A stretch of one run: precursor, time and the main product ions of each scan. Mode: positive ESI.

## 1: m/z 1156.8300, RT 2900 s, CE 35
peak_mz	I(rel) (%)
1138.8722	100
1135.8151	92
1074.9153	51
1054.4999	39
1007.5110	38
963.4233	33
1140.3318	32
1121.6348	32
1048.2198	31
1078.2449	31
1097.1990	30
1133.0981	30
682.6082	30
1104.9043	26
1130.9814	25
1010.6257	24
1124.1372	24
1101.3252	23
628.3127	21
1039.6224	18
601.4603	17
899.9413	16

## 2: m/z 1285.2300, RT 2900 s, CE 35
peak_mz	I(rel) (%)
1256.7883	100
1152.7217	89
1259.2000	87
1200.2676	75
1151.8014	69
1261.6328	67
1206.3959	56
1180.3302	54
1262.6821	53
1257.9907	50
1208.5288	48
1267.2626	46
1260.8994	45
1224.0137	45
1227.1914	44
989.7834	40
1264.5669	39
1071.7739	39
1242.7517	38
731.1920	36
1221.5466	35
715.5887	35

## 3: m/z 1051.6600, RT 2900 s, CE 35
peak_mz	I(rel) (%)
920.4393	100
1017.0156	99
719.6206	96
1025.4360	65
809.3422	54
952.2286	53
597.2451	41
864.4674	38
443.3550	34
660.5055	29
989.4253	22
377.2763	20
901.4513	20
1017.8486	15
545.2979	12
706.4619	12

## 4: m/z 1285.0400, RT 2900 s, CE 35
peak_mz	I(rel) (%)
1259.0797	100
1256.8003	68
1258.0200	49
1256.1283	46
1261.3759	43
1254.5176	38
1245.1150	35
1152.0322	33
1262.4065	30
1201.5835	30
1194.2354	30
1162.1254	29
1202.3376	28
1152.9556	26
1096.7781	25
1266.9421	24
1216.4956	20
1153.7661	19
1268.0109	19
1095.1113	18
1241.9939	17
1224.3096	17

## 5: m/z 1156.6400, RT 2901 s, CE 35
peak_mz	I(rel) (%)
1130.2991	100
1076.3840	75
1116.9694	56
1022.7439	50
1140.0513	49
1112.2861	46
912.6383	33
1138.8975	28
724.6650	24
645.4836	23
811.5692	23
673.1256	21
481.2512	20
960.3485	20
1128.7571	18
1124.8889	18
1036.5709	17
1052.7520	16
714.7090	16
798.5101	16
626.4918	15
1056.8605	15

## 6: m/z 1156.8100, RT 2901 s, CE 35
peak_mz	I(rel) (%)
1112.5488	100
1105.6086	88
1127.2684	71
1132.5170	67
990.6565	58
1111.6063	56
1027.1642	53
1068.2676	47
1129.7596	47
1071.3103	46
993.6017	45
774.0203	43
637.5208	41
1020.6548	41
1066.9164	40
1047.8490	38
873.5952	37
743.3441	37
1097.5924	37
865.7263	37
1102.7136	32
625.6702	32

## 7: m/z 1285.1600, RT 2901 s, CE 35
peak_mz	I(rel) (%)
1257.9116	100
1258.9795	96
1151.7887	70
1261.1696	43
1256.0286	37
1152.8058	36
1251.1731	35
1268.6421	35
1256.7932	33
1237.5258	33
1269.4822	32
1200.4557	31
714.5709	31
1154.9280	30
1263.1155	28
1239.0957	25
1259.8251	25
1206.8539	24
1042.2710	24
1203.6909	24
1201.7426	23
1233.5312	22

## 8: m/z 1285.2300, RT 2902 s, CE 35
peak_mz	I(rel) (%)
1256.2930	100
1258.4401	78
1153.0181	51
1269.5186	47
1094.9761	42
1200.4061	41
1263.2080	37
714.4542	37
1267.0981	35
1167.5686	32
1248.3047	31
731.1603	31
1152.0154	30
1230.7496	30
1257.2441	30
1202.9445	29
1201.3157	27
1261.4922	27
1259.9894	27
1266.4487	26
1147.4962	26
1096.0953	24

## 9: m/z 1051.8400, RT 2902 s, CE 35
peak_mz	I(rel) (%)
551.2156	100
792.8517	73
1008.6360	71
1033.5833	70
1035.8059	53
742.7216	53
585.4867	34
892.6827	33
435.3563	32
1034.7025	30
876.4048	29
683.7213	28
289.8407	19
840.5326	18
906.4872	17
667.4854	17
464.0588	17
999.1105	15
855.6018	14
389.3934	13
965.7866	12
734.6754	12

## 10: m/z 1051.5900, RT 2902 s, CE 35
peak_mz	I(rel) (%)
938.4496	100
795.6211	80
944.2539	56
946.5677	48
792.5905	35
807.3206	33
935.9294	27
374.1301	24
876.7427	22
598.1476	22
393.4371	22
1008.9590	22
542.3788	22
968.5151	18
1033.5878	17
728.3604	16
538.4139	14
477.3260	14
1016.6708	13
405.2472	12
435.1708	7

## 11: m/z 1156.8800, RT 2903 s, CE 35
peak_mz	I(rel) (%)
1132.4424	100
1116.2687	98
1119.5620	74
1111.5979	68
1138.4348	60
1126.0667	57
1093.7212	55
1042.8517	51
1082.1040	46
1024.0242	44
1113.0818	41
1124.9829	39
1096.8508	37
1092.5549	36
1105.1829	36
682.5127	36
983.8234	32
548.6016	32
978.8737	27
1008.6716	27
989.8721	25
1133.1646	24

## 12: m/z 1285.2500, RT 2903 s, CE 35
peak_mz	I(rel) (%)
1261.2754	100
1263.2272	92
1200.5942	72
1258.6506	66
1267.0389	49
1201.6420	48
1254.3879	45
1260.3278	39
1264.5833	39
1135.4636	37
1231.2063	31
1257.6061	30
1251.1047	29
1265.8284	28
1241.8077	28
714.4806	27
1181.2146	25
1096.4664	24
1243.1920	24
898.8303	23
1270.3870	22
1239.0112	22

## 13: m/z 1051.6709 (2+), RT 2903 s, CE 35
peak_mz	I(rel) (%)
1961.9257	100
1850.4485	42
1931.7250	26
1870.6693	21
1976.7068	20
1955.5216	19
1996.8011	15
1950.9100	15
1935.8562	10
1963.2932	8
1975.1757	8
1973.4081	8
1956.3368	7
1957.1683	7
1841.1801	6
1846.7961	6
1867.4875	6
1959.5096	6
1885.3112	5
1864.6969	5
1965.2019	4
1977.6437	4

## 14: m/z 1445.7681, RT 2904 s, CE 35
peak_mz	I(rel) (%)
1288.6724	100
1424.6205	59
1406.4294	57
1420.5466	51
1407.9080	51
1427.1110	42
1308.3118	37
1313.2950	34
1236.0808	31
1383.6741	31
1372.7737	30
1415.6620	30
1286.7896	27
1380.8506	27
1133.5466	27
1284.7795	25
1283.4270	25
1320.8993	25
1312.4661	24
1379.1187	24
1426.0216	24
1421.9059	24

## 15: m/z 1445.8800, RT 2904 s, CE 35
peak_mz	I(rel) (%)
1271.1343	100
1407.2058	64
1376.5009	61
1286.1139	60
1384.2323	44
1333.1840	38
1238.2512	36
1212.3818	35
946.4904	34
1358.1436	32
1401.5492	30
1163.7904	28
642.3427	27
1321.5999	25
1383.0447	22
837.6416	22
1414.0195	21
1418.0726	18
1014.3055	18
1407.8387	18
838.5130	17
1065.2490	16

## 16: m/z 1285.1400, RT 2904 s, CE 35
peak_mz	I(rel) (%)
1256.4692	100
1261.1233	48
1259.1444	38
1152.7085	32
1194.6224	25
1218.4045	25
1232.4065	24
1238.4788	23
1027.4167	22
1151.7847	21
1266.9961	20
1094.9060	19
1260.3179	19
1200.8773	19
1254.0587	17
714.1493	17
1146.8555	16
1243.3372	16
742.6448	15
1263.0955	15
1227.0225	15
1258.0939	15

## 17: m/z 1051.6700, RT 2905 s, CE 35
peak_mz	I(rel) (%)
1030.3450	100
999.1985	90
668.6007	83
568.5931	62
1023.4838	58
939.9225	51
982.8057	44
799.6547	43
881.7924	42
366.9380	37
808.5389	33
1033.7781	29
1034.8525	21

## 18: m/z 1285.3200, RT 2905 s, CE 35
peak_mz	I(rel) (%)
1261.0129	100
1258.0325	76
1256.2472	67
1263.1206	42
1258.8982	41

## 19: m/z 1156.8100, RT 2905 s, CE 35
peak_mz	I(rel) (%)
1132.4119	100
1129.0833	96
1117.8973	91
1111.8737	90
1138.9634	85
1119.5192	65
1121.2753	63
1141.6880	63
1134.9015	61
1108.3253	41
1136.9502	39
1036.8030	39
1071.3586	36
1124.6436	34
731.9894	30
1067.1919	27
1131.1543	24
742.6726	24
1073.5763	23
998.4316	21
1065.4749	20
984.4875	19

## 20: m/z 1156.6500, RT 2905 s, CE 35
peak_mz	I(rel) (%)
1118.9204	100
1129.3484	78
1131.5135	52
1122.9758	41
1132.4243	40
1124.8035	36
1047.1537	36
1062.8298	33
1135.0802	32
1039.5973	31
1121.9504	30
1119.5392	29
1126.5613	28
1109.3459	22
682.2087	21
1128.5040	21
1007.7776	21
975.4326	21
726.2234	20
990.6243	20
1070.7258	20
985.4187	19

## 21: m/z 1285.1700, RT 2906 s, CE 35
peak_mz	I(rel) (%)
1261.2574	100
1256.5642	71
1262.9958	67
1257.7091	61
1200.7765	58
1259.4490	51
979.2750	45
1147.4663	43
1201.9324	34
1094.7466	32
1151.8347	31
1266.7319	28
1237.6760	27
1250.6953	27
1258.5796	27
1267.4166	27
1095.9579	26
1153.8679	24
1234.6066	22
1268.1311	21
1246.6381	21
1196.4722	20

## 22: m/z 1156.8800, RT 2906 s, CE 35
peak_mz	I(rel) (%)
1132.6061	100
1133.4182	34
1110.8251	23
1119.3955	22
1112.2261	20
1056.8807	20
1027.5969	20
1134.9941	18
1079.3975	17
830.7245	17
1143.2578	14
1108.3981	14
1140.3594	14
861.5499	14
1005.9506	14
1000.4817	12
959.5320	12
862.8407	11
441.1477	11
1070.5049	11
1096.5255	10
1039.0447	9

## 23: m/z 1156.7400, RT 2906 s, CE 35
peak_mz	I(rel) (%)
1129.2299	100
1130.2534	74
1111.7300	68
1128.2633	47
1132.2642	47
1121.4764	46
1134.9026	34
1137.2335	33
1139.5668	30
1119.7001	30
1075.8304	30
1140.6493	23
1083.7192	23
1145.4735	19
990.3474	18
1037.1956	17
1134.1973	17
1105.1516	17
989.6487	14
1034.6108	14
1046.3971	13
1038.7515	13

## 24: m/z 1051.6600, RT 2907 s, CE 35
peak_mz	I(rel) (%)
1040.1809	100
1033.6780	92
1034.3591	84
908.3141	79
1033.0269	78
603.8507	59
536.3375	53
840.6610	52
722.7262	50
805.8690	49
664.8752	44
867.4425	38
722.0175	35
932.5646	33
855.5653	29
676.5092	28
773.3899	23
708.6929	23
385.0170	22
595.7321	22
677.1625	21
952.4336	20

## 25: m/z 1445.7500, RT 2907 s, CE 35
peak_mz	I(rel) (%)
1406.7660	100
1425.5969	77
1309.6838	71
1288.6465	65
1420.5847	63
1289.4814	62
1284.1454	57
1427.1591	53
1416.9451	46
1416.0472	38
1407.5754	34
1377.6606	31
1392.2374	31
1411.8612	30
1282.0038	30
1231.6328	30
1334.8555	29
1409.1620	28
1315.7343	28
1304.0896	27
1396.2622	26
1233.5723	25

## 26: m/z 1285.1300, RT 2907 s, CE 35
peak_mz	I(rel) (%)
1256.5879	100
1258.8647	75
1264.9116	70
1257.8215	67
1152.7681	49
1267.1006	45
1261.2368	44
1239.1353	40
1234.3328	37
898.6853	34
1151.6672	33
1201.4539	30
1202.7061	29
1232.0344	28
1251.7589	27
1095.9314	26
1190.7125	26
1216.6522	23
1070.3772	23
1034.9312	23
1224.2825	21
1204.5471	20

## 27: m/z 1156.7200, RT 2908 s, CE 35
peak_mz	I(rel) (%)
1124.7947	100
1132.0557	99
1129.4429	93
1135.0833	68
1131.3928	68
1111.3613	57
1145.3833	54
1045.8452	49
1128.0526	45
1007.7910	43
692.5245	41
1109.7672	41
759.7148	39
1043.0201	39
1037.5695	37
1112.5417	35
602.7512	33
1127.1748	33
980.4750	32
1121.3254	30
968.5380	26
981.5258	26

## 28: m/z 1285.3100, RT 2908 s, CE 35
peak_mz	I(rel) (%)
1258.8893	100
1257.8945	63
1256.4740	33
1269.5679	32
1208.7766	26
1254.2684	25
1151.9163	24
1202.6655	22
1097.8630	21
1259.8514	18
1263.2993	18
1252.8456	16
1201.5251	14
1231.4418	12
1238.8149	11
1265.8116	10
1255.1875	10
1209.7107	10
1229.6433	9
1079.1321	9
1144.1074	9
1152.7546	8

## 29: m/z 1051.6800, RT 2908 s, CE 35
peak_mz	I(rel) (%)
1033.6755	100
1003.3889	43
938.5507	37
1034.7941	29
920.1127	28
873.2694	19
953.2468	16
796.5771	15
766.6285	14
643.4696	14
525.1038	12
916.7395	8
636.3246	7
555.4838	7
634.6606	7
875.0787	4

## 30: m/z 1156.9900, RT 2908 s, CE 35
peak_mz	I(rel) (%)
1132.3685	100
1129.5985	82
1131.4390	60
1037.5103	43
1133.5186	38
1138.8447	24
1097.3989	23
1095.8613	23
1079.0448	22
1089.2495	21
1094.8890	20
1100.6365	19
672.6315	18
1064.8126	18
998.9836	16
866.8215	15
912.0178	13
1053.1071	13
487.4052	13
1137.7815	13
1112.5242	12
456.3826	12

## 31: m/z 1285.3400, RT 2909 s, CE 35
peak_mz	I(rel) (%)
1256.5110	100
1258.0476	79
1261.1919	44
1264.7037	39
1261.8530	34
1266.6838	32
1201.8093	31
1255.6537	28
1248.7156	27
1259.9702	27
1254.4548	26
1217.9313	24
1151.8066	23
1194.3383	21
1245.5557	20
1227.4945	18
1195.5432	18
1200.8740	17
990.3607	17
1243.1449	17
1204.1360	17
1259.0374	16

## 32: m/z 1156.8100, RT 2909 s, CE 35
peak_mz	I(rel) (%)
1121.5571	100
1119.0103	50
1119.8203	47
1111.2854	45
1136.8435	34
1127.6752	32
1094.6478	25
1132.8074	25
1056.0103	22
1092.7301	21
1124.6390	19
1130.7720	18
1129.0626	18
1024.2463	17
1140.8311	17
1073.8787	16
937.2195	15
1106.7837	14
1029.5458	14
932.9896	13
1112.2161	13
1143.0323	12

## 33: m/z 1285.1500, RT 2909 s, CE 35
peak_mz	I(rel) (%)
1256.7498	100
1261.3068	98
1200.4216	82
1231.2856	60
1255.9491	53
1036.8412	49
1258.7976	48
1152.5789	44
1257.9763	42
1243.7228	39
1151.7529	35
1144.0300	33
1201.4993	32
1263.7518	32
1203.1841	32
1111.0757	30
899.2704	30
714.6633	27
1180.3390	26
1227.6296	24
1094.7759	23
1095.8197	23

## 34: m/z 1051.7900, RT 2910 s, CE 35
peak_mz	I(rel) (%)
1034.7222	100
987.6359	84
921.6025	81
961.9834	60
1033.8025	48
1023.8750	44
368.1427	39
939.7946	36
894.7953	31
893.3829	30
853.6971	29
694.6453	25
686.4808	25
1007.6514	24
309.8593	21
503.4099	21
1016.6594	20
819.6725	19
1009.7247	16
1035.4800	15
1018.4275	14
349.2483	14

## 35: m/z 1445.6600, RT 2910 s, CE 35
peak_mz	I(rel) (%)
1288.6361	100
1406.9761	69
1416.1929	47
1415.5616	42
1239.1814	40
1420.6613	38
1387.5000	32
1426.2542	28
1390.8164	27
1404.8754	27
1407.7930	27
1399.5447	27
1238.1210	26
1232.0710	25
1416.8789	24
1226.5422	23
1427.2273	22
1411.7106	21
1289.7341	20
1405.7852	18
1220.1621	18
1182.1094	18

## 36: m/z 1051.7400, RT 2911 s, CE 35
peak_mz	I(rel) (%)
739.9727	100
944.5449	100
1034.8435	98
981.8313	88
741.1146	85
508.9987	69
767.5074	63
936.6520	62
909.4642	60
749.9600	59
791.3706	55
799.6056	51
1022.9677	50
946.6007	46
1035.7566	39
888.6760	38
638.4454	35
1033.6890	32
726.3866	31
742.8158	30
697.6086	26
826.5070	22

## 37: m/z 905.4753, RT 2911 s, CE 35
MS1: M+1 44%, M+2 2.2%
peak_mz	I(rel) (%)
735.4114	100
740.3830	27
491.3632	14
570.4055	6

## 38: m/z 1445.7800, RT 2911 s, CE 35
peak_mz	I(rel) (%)
1406.3777	100
1417.4532	58
1386.8887	55
1425.8760	51
1415.4034	45
1226.5070	44
1425.2133	39
1238.1833	35
1419.8915	31
1287.9917	31
1326.6592	30
1427.4149	29
1391.0627	28
1404.3121	27
1268.0471	25
1422.0519	25
1279.3124	24
1308.2094	24
1284.8967	24
1309.1896	23
1187.5837	23
1383.4922	22

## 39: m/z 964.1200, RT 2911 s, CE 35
peak_mz	I(rel) (%)
917.7435	100
900.5478	74
909.6275	61
926.9885	61
931.4463	53
856.1592	45
854.9790	45
747.2284	35
865.4503	35
933.9462	34
921.1945	34
898.8969	31
736.6771	31
737.4666	29
883.0229	29
936.5161	27
731.9385	26
914.4898	26
793.5215	23
699.0715	23
809.1793	22
929.3896	20

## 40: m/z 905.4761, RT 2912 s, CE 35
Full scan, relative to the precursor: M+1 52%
peak_mz	I(rel) (%)
735.4227	100
740.4140	29
491.2957	15
570.3747	6
887.3598	2

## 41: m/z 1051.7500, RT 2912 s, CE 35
peak_mz	I(rel) (%)
1034.4825	100
1032.4468	83
1033.4659	72
939.9414	70
878.0565	44
977.4031	44
855.3807	39
859.9279	33
683.7277	27
1018.0667	26
1016.8672	25
346.3367	23
646.8003	23
888.2096	21
379.9629	19
904.8459	18
909.8469	18
1030.7144	10
841.5023	9
957.7634	9
801.0748	8
599.4818	7

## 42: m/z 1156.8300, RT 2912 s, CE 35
peak_mz	I(rel) (%)
1132.4661	100
1119.0564	47
1066.3536	44
1106.8278	43
1121.3225	43
1131.6290	41
1071.2568	40
1133.1266	37
1074.5894	35
1092.5249	29
1118.2480	28
1129.7793	26
1095.3564	26
1141.0234	25
1012.1038	23
1138.2439	22
1019.9990	21
1110.9186	20
1114.1840	20
900.6218	20
1125.4135	20
1070.2946	18

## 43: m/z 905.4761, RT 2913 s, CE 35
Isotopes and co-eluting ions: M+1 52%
peak_mz	I(rel) (%)
735.4036	100
736.3907	72
740.3969	32
741.4781	21
491.2745	18
492.2924	7
570.3519	6
571.4445	3
887.4429	3
641.4770	2
471.3171	2
326.1742	2

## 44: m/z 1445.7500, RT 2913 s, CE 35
peak_mz	I(rel) (%)
1238.4862	100
1415.1251	48
1426.4913	46
1396.8691	43
1284.8124	41
1427.4679	40
1399.0367	37
1412.9747	37
1407.2970	36
1417.6537	30
1409.4004	29
1247.0540	26
1387.6150	25
1330.3019	25
1290.9896	24
1161.8354	24
1042.3054	23
1384.2920	22
1341.5640	22
1368.9998	22
1310.1802	19
1415.9794	19

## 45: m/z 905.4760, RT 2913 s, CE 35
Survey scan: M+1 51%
peak_mz	I(rel) (%)
735.3371	100
740.4880	30
491.3047	13
570.4056	6
641.3821	2
887.4373	2

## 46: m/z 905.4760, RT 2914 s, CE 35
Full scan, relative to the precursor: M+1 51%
peak_mz	I(rel) (%)
735.4140	100
736.4014	50
740.4749	31
491.3123	16
741.4309	13
570.3093	6
492.3425	4
571.2887	3
641.3795	3
326.2219	2
887.5472	2

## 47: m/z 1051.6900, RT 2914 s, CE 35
peak_mz	I(rel) (%)
722.1033	100
981.6323	69
916.0414	64
1034.8704	63
944.2939	36
864.5050	35
358.0224	33
939.7262	27
405.1381	25
895.9724	24
746.6257	17
1033.3337	17
576.1479	16
477.3307	16
938.8021	14
856.3722	14
918.7555	14
893.7876	13
667.0234	12
637.6432	11
434.0020	9
845.4116	9

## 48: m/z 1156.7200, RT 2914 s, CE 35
peak_mz	I(rel) (%)
1101.9170	100
682.5448	61
1130.5737	49
1052.0164	48
1118.6538	42
1128.5837	41
1083.2202	38
958.4772	30
1095.8064	26
712.5958	25
984.3402	25
1142.2375	24
1015.1517	22
1034.0150	20
1056.8386	19
1102.8273	19
941.2874	19
629.0101	17
816.6940	16
775.2713	16
633.4199	15
1092.2383	15

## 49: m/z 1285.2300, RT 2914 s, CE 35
peak_mz	I(rel) (%)
1261.3008	100
1259.2303	46
1230.5188	40
1265.0171	38
1020.9003	31
1200.4736	30
1256.0474	29
1256.7529	26
1251.4856	21
983.4299	20
1202.5402	20
1234.6360	19
1151.7908	19
1255.1174	18
1154.1194	16
1102.9318	15
1201.4639	15
1095.8646	15
1257.6665	13
1258.6233	11
1237.4009	11
1016.5724	10

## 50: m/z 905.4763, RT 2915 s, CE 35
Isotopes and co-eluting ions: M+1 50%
peak_mz	I(rel) (%)
735.4543	100
736.4750	76
740.4167	29
741.4973	23
491.2706	18
492.2969	6
570.3446	5
571.3715	4
471.3206	2
888.4948	2

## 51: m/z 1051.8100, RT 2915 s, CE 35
peak_mz	I(rel) (%)
939.4193	100
1009.4575	43
559.3756	23
482.2161	17
1015.7781	16
807.7944	16
1035.6514	15
451.4340	15
683.2758	14
1007.3440	14
595.1355	13
570.2012	12
1034.5032	12
893.4475	12
439.3406	11
978.6799	9
530.6458	9
868.6306	6
805.5376	6
841.3340	5
897.8973	3

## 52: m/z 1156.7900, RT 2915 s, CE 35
peak_mz	I(rel) (%)
1119.4204	100
1132.6388	88
984.4033	77
1120.5415	66
1106.7073	65
1007.6926	65
1135.3553	61
1133.4978	56
1026.5966	55
1121.3331	53
1138.1692	51
1130.6450	50
1069.6909	47
1083.5402	46
742.5278	44
1131.5443	43
782.4907	43
849.8353	41
682.5121	40
1115.2639	40
1072.5045	39
1081.1390	39

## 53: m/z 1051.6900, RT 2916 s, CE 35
peak_mz	I(rel) (%)
841.5430	100
978.9534	88
793.4099	68
1034.3450	59
1023.6787	58
1016.6176	50
708.6440	44
1033.4493	43
709.8181	40
539.4313	39
952.1121	39
605.1416	38
476.3098	35
1006.4097	35
811.8071	35
782.4073	34
740.3784	26
656.3589	23
526.1447	22
495.0781	21
610.4814	19
429.0176	18

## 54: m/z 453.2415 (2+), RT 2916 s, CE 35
peak_mz	I(rel) (%)
740.4134	100
491.3067	46
415.2270	34
641.3907	14
735.5439	13
166.0583	11
370.6517	6
387.2232	6
444.2619	4
368.2534	3
570.3878	3
245.1130	3
265.2117	3
512.3801	3
394.2787	2

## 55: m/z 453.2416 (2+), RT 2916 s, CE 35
peak_mz	I(rel) (%)
740.3961	100
491.2771	43
415.1859	34
735.4180	13
641.3936	13
166.0452	12
370.6286	6
387.3037	5
265.2147	3
444.2967	3
570.3506	3
368.2360	3
245.0323	3

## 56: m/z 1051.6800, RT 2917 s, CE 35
peak_mz	I(rel) (%)
1014.1145	100
1033.2303	78
1034.4670	65
791.8085	37
1016.7480	34
562.6288	31
577.5630	28
753.4398	25
474.4258	24
968.5691	19
1007.2125	18
1006.3627	17
566.5859	17
955.2119	16
907.2715	15
656.6886	13
512.4008	12
905.6207	12
596.4102	12
1015.4362	12
882.6637	11
591.5245	10

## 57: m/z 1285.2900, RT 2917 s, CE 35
peak_mz	I(rel) (%)
1258.8323	100
1186.8203	37
1231.5232	33
1238.7893	27
963.1843	25
1259.9818	18
898.6619	18
880.4270	16
1266.7964	16
958.6851	16
1152.5430	15
830.2664	15
983.5619	14
714.6848	13
892.5239	13
1202.4207	10
583.9952	10
1172.4255	9
1134.8046	9
1267.5052	9
592.3907	8
1059.4525	8

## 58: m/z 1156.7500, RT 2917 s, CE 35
peak_mz	I(rel) (%)
1007.4739	100
1139.8920	89
1138.6825	72
682.5003	68
812.5522	42
1110.5649	41
1107.8105	40
1137.6670	39
1056.7380	37
930.6989	28
583.4852	24
993.6803	23
1021.7316	22
742.5432	21
499.8730	20
486.2287	20
611.3979	20
453.2919	19
1010.1477	19
1112.3716	18
953.7526	17
686.6995	17

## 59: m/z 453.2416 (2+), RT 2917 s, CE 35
peak_mz	I(rel) (%)
740.3898	100
491.2807	50
415.1638	43
741.4441	37
166.0300	13
641.3105	12
492.2998	12
735.3926	10
370.7811	8
444.2690	7
416.2171	7
736.5486	5
387.2564	4
642.3101	3
265.2180	3
368.1468	3
394.2981	3
570.3250	3
245.1648	3
512.3361	3

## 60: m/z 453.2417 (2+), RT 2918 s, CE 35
peak_mz	I(rel) (%)
740.3843	100
491.2959	44
415.1868	35
641.3217	13
735.3619	12
166.1092	11
387.2918	5
370.7287	4
265.0822	4
444.2707	4
368.1894	3
512.3242	3
245.0336	2

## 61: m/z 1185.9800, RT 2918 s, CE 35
peak_mz	I(rel) (%)
1151.2031	100
1149.8818	29
1067.3395	29
1160.1980	17
1121.6228	13
1159.5497	9
1110.7451	9
1077.8689	9
1157.8884	9
1075.8284	8
1095.7683	7
1083.7045	7
1119.5881	7
1141.4377	7
1108.4844	6
1152.1133	6
966.5157	6
1144.8401	5
1001.8557	5
1163.3640	5
652.4160	5
672.4454	4

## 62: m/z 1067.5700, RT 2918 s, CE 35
peak_mz	I(rel) (%)
983.7058	100
1044.8225	66
1006.9121	63
956.8623	61
1048.4846	53
1046.1042	47
832.5785	46
1049.5792	45
1052.4080	42
944.7240	40
735.1182	36
954.6747	35
1015.0941	33
733.7199	32
704.3590	26
725.5493	19
732.5795	15
952.8184	14
760.6469	14
825.9159	14
1019.0273	11
394.9438	9

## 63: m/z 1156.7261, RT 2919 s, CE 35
peak_mz	I(rel) (%)
1138.6631	100
1137.8385	68
1039.6777	60
1007.6921	42
944.4454	37
1114.6847	33
1009.7321	32
1139.7456	31
1141.4453	29
900.6135	28
1067.8528	27
984.8165	23
904.0702	22
1001.7877	22
1128.7477	21
732.5402	20
1055.5763	19
686.5382	18
669.8055	18
1065.3623	17
751.3201	17
741.2806	17

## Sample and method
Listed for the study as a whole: food metagenome, blank sample
Instrument: LTQ-FT (Thermo Fisher Scientific)
Run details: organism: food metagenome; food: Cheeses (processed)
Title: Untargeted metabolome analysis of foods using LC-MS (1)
